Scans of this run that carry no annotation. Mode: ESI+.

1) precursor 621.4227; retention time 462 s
74.0970, 100
183.1620, 40
185.1590, 10
147.1850, 7

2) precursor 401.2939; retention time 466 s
74.0970, 100
183.1622, 12
217.8942, 11
147.1849, 4
119.0854, 4
217.9203, 3

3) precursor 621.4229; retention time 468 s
74.0971, 100
183.1623, 47
185.1603, 10
147.1855, 8
303.3272, 4

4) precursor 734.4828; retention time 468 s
74.0970, 100
185.1593, 40
183.1619, 27
147.1852, 14
75.1004, 6
649.0396, 6
681.8091, 5
226.9804, 5
235.0192, 5
82.8713, 5

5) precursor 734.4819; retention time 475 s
74.0970, 100
183.1624, 42
185.1594, 34
147.1852, 14
223.9419, 6
613.3127, 5
94.0472, 5

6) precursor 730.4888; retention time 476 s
74.0971, 100
183.1624, 82
185.1595, 14
218.1358, 12
147.1854, 12
292.2285, 5

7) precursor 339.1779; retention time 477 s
339.1790, 100
219.1043, 13
219.0783, 10
74.0970, 7
229.1270, 6
54.9793, 5
119.0856, 5
159.0805, 5
293.1509, 4

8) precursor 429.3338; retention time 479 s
74.0970, 100
57.0705, 11
383.2241, 3
303.3346, 3

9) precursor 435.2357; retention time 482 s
435.2357, 100
74.0972, 21
217.9214, 19
75.1004, 5
303.3246, 3
151.0764, 3
57.0707, 3
207.1824, 3
80.9479, 2
64.0305, 2

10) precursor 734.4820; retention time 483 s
74.0971, 100
185.1591, 44
183.1621, 36
147.1857, 11
117.9211, 5
267.1831, 4
75.0999, 4
729.2721, 4
71.0418, 3

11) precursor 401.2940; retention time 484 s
74.0971, 100
183.1622, 12
57.0705, 4
147.1852, 4

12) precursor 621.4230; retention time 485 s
74.0971, 100
183.1623, 48
185.1589, 12
147.1856, 7

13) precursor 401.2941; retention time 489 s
74.0971, 100
217.2664, 21
183.1629, 11

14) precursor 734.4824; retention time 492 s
74.0971, 100
183.1622, 44
185.1595, 37
147.1852, 9
392.0691, 5
617.7991, 5
256.3176, 4
294.2266, 4
138.0519, 4
261.0820, 4
65.8911, 4
171.9386, 4

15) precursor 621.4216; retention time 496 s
74.0970, 100
621.4177, 88
183.1622, 48
185.1589, 13
147.1858, 8
219.2009, 6
69.0446, 4
57.0706, 4
303.3327, 3
75.1001, 3

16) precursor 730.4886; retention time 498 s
74.0970, 100
183.1623, 82
185.1595, 17
147.1859, 11
218.9603, 8
292.2280, 5
401.2949, 4

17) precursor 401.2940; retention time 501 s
74.0970, 100
183.1619, 13
147.1860, 4

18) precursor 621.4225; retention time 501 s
74.0970, 100
183.1621, 51
621.4181, 26
185.1595, 12
147.1857, 10
75.1002, 3
222.1427, 3
222.1193, 3

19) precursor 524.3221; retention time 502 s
74.0970, 100
57.0705, 10
303.3272, 5

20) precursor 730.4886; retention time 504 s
74.0971, 100
183.1624, 92
185.1588, 17
147.1854, 12
218.9513, 9
292.2285, 6
57.0706, 4
401.2911, 3

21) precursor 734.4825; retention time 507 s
74.0971, 100
183.1621, 43
185.1593, 32
147.1857, 11
222.1079, 8
222.1291, 6
315.6772, 5
107.9510, 4
343.7280, 4
92.0605, 4

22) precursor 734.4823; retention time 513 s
74.0970, 100
185.1593, 34
183.1620, 33
147.1851, 9
570.9954, 4
75.1003, 4
88.9831, 4
674.5433, 4
725.2474, 3
94.0780, 3
384.0374, 3
528.9070, 3

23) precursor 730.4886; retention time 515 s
74.0971, 100
183.1624, 80
185.1598, 18
147.1856, 12
218.0034, 12
292.2273, 4

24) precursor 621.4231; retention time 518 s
74.0971, 100
183.1623, 49
185.1595, 13
147.1855, 8
303.3222, 5

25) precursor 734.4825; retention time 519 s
74.0970, 100
185.1593, 38
183.1620, 37
147.1855, 11
71.0353, 4
161.8791, 4
240.9599, 4
95.0046, 4

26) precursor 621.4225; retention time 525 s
74.0970, 100
183.1622, 55
218.2351, 18
185.1591, 14
147.1856, 10
303.3319, 5

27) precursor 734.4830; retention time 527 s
74.0971, 100
185.1591, 47
183.1623, 44
147.1857, 9
117.9870, 4
251.1657, 4
259.9912, 4

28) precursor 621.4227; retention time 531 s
74.0971, 100
183.1623, 47
185.1592, 13
147.1856, 11
220.1358, 5

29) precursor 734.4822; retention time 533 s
74.0970, 100
183.1621, 33
185.1597, 33
147.1855, 10
303.3208, 5
124.1110, 5
192.8914, 5
310.8369, 5
584.3871, 5
51.0411, 4
106.1166, 4

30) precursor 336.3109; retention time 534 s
74.0970, 100
57.0705, 13
303.3260, 9
308.8590, 6
75.9312, 5
75.9151, 5
270.9079, 5

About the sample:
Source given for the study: environmental samples
Instrument: Q Exactive
Study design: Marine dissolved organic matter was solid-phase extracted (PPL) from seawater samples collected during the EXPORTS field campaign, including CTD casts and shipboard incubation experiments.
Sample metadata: material: seawater dissolved organic matter (PPL extract); method: LC-MS/MS positive mode, Q Exactive; setting: shipboard incubation experiment
Study: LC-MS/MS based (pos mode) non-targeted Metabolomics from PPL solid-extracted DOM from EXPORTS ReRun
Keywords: dom, EXPORTS, Marine Metabolomics
